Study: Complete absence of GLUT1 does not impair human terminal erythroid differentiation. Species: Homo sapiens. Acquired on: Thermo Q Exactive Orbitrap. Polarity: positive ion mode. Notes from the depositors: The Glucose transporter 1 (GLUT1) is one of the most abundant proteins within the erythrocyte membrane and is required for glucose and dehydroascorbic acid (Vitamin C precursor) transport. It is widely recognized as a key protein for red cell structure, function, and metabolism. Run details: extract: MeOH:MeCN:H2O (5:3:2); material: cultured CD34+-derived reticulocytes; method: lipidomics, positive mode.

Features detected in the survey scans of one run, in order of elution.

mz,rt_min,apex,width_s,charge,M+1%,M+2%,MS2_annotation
754.535,3.00,7.7e5,5,1,42,-,
807.636,3.00,4.4e5,5,-,-,-,
802.640,3.00,2.2e5,8,-,-,-,
794.603,3.02,6.7e7,5,1,51,-,PC O-38:5; C46H84NO7P [M+H]+
818.635,3.02,1.9e7,4,1,51,-,
724.526,3.02,8.7e6,5,1,46,14,C41H75NO7P+
852.656,3.02,6.9e6,5,1,54,-,
798.538,3.02,1.7e6,5,-,-,-,
783.635,3.02,1.4e6,5,1,47,-,
774.541,3.02,1.3e6,6,1,55,-,
757.620,3.02,7.4e5,5,-,-,-,
828.654,3.02,3.8e5,5,-,-,-,
886.627,3.02,2.7e5,4,-,-,-,
749.583,3.02,2.6e5,6,-,-,-,
810.598,3.04,5.3e7,6,1,52,15,C46H84NO8P [M+H]+
786.598,3.04,3.4e7,5,1,48,-,
750.541,3.04,1.6e7,5,1,48,-,
1194.815,3.04,1.1e7,5,-,-,-,
868.651,3.04,6.0e6,6,1,56,17,
820.617,3.04,5.0e6,6,1,55,-,
836.614,3.04,4.2e6,5,1,53,-,
1235.842,3.04,3.7e6,4,1,80,35,
844.652,3.04,3.5e6,5,-,-,-,
718.536,3.04,3.4e6,5,1,42,-,
832.582,3.04,1.4e6,6,1,50,-,
782.603,3.04,1.0e6,4,-,-,-,
772.523,3.04,7.1e5,5,1,51,-,
878.670,3.04,5.6e5,5,-,-,-,
894.665,3.04,5.3e5,5,-,-,-,
848.555,3.04,4.5e5,5,-,-,-,
846.663,3.04,3.7e5,8,-,-,-,
824.555,3.04,2.3e5,4,-,-,-,
806.603,3.04,1.7e5,9,-,-,-,
768.552,3.06,2.1e7,5,1,47,13,
809.651,3.06,4.4e6,5,1,47,-,
774.598,3.06,3.9e6,5,1,48,-,
776.557,3.06,2.3e6,9,1,55,-,
794.568,3.06,2.0e6,9,1,47,-,
790.534,3.06,1.3e6,5,1,46,-,
744.552,3.06,1.1e6,5,1,46,-,
627.533,3.06,5.7e5,5,-,-,-,
862.630,3.06,4.7e5,5,-,-,-,
832.648,3.06,2.7e5,8,-,-,-,
429.372,3.06,2.6e5,6,-,-,-,
826.603,3.06,2.4e5,5,-,-,-,
746.604,3.08,1.7e7,4,1,46,12,
846.632,3.08,3.9e5,5,1,60,-,
808.620,3.08,2.7e5,5,-,-,-,
820.584,3.08,2.4e5,5,-,-,-,
796.619,3.10,1.6e7,5,1,48,14,
772.620,3.10,1.0e7,5,1,49,12,
822.635,3.10,7.7e6,4,1,51,15,PC O-40:5; C48H88NO7P [M+H]+
838.629,3.10,2.4e6,5,1,51,15,
835.667,3.10,9.3e5,5,-,-,-,
855.676,3.10,4.9e5,4,-,-,-,
880.688,3.10,4.8e5,5,-,-,-,
550.628,3.10,4.0e5,5,1,39,-,
844.617,3.10,3.5e5,5,1,53,-,
752.558,3.12,1.0e7,5,1,48,18,C43H79NO7P+
788.615,3.12,7.3e6,5,-,-,-,C44H87NO8P+
778.573,3.12,4.6e6,5,1,49,-,
780.588,3.12,2.8e6,9,1,47,-,
785.652,3.12,1.2e6,5,1,48,-,SM 40:2;O2; C45H89N2O6P [M+H]+
728.558,3.12,1.0e6,5,-,-,-,
848.650,3.12,9.9e5,5,1,47,-,
800.555,3.12,4.0e5,5,1,56,-,
140.986,3.12,2.0e5,54,-,-,-,
864.645,3.12,1.9e5,5,-,-,-,PC 42:5; C50H90NO8P [M+H]+
811.667,3.15,5.9e6,5,1,53,-,
796.584,3.15,1.1e6,6,1,52,-,
833.649,3.15,5.6e5,5,1,56,-,
804.588,3.15,2.8e5,5,1,38,-,
663.453,3.17,1.2e7,4,1,46,-,
721.506,3.17,1.1e7,4,1,48,-,
680.479,3.17,3.1e6,4,-,-,-,
837.683,3.17,9.2e5,5,-,-,-,
825.654,3.17,5.2e5,6,1,28,-,
203.113,3.17,3.2e5,44,-,-,-,
263.170,3.17,1.9e5,41,-,-,-,
260.117,3.17,1.8e5,40,-,-,-,
802.571,3.19,3.2e5,12,1,49,-,
685.204,3.19,1.9e5,6,-,-,-,
813.680,3.21,1.5e6,9,1,54,15,SM 42:2;O2; C47H93N2O6P [M+H]+
850.667,3.21,5.2e5,5,1,53,12,PC O-42:5; C50H92NO7P [M+H]+
876.684,3.23,2.8e5,5,-,-,-,PC O-44:6; C52H94NO7P [M+H]+
839.696,3.23,1.6e5,8,-,-,-,SM 44:3;O2; C49H95N2O6P [M+H]+
219.090,3.25,2.0e5,49,1,13,-,
399.178,3.54,5.3e5,51,1,25,-,
441.225,3.60,2.3e5,90,-,-,-,
381.167,3.63,2.5e5,80,-,-,-,
797.742,3.67,1.8e5,4,-,-,-,
478.389,3.74,2.9e5,103,-,-,-,
338.342,3.76,3.5e5,99,-,-,-,C22H44NO+
197.201,3.82,1.6e6,93,1,14,-,C12H25N2+
183.186,3.82,1.4e6,86,1,12,-,
149.023,3.82,8.4e5,107,-,-,-,
169.170,3.82,7.9e5,86,-,-,-,
257.267,3.82,2.0e5,77,-,-,-,
141.139,3.91,4.0e5,87,1,9,-,
256.263,3.93,1.2e6,80,-,-,-,C16H34NO+
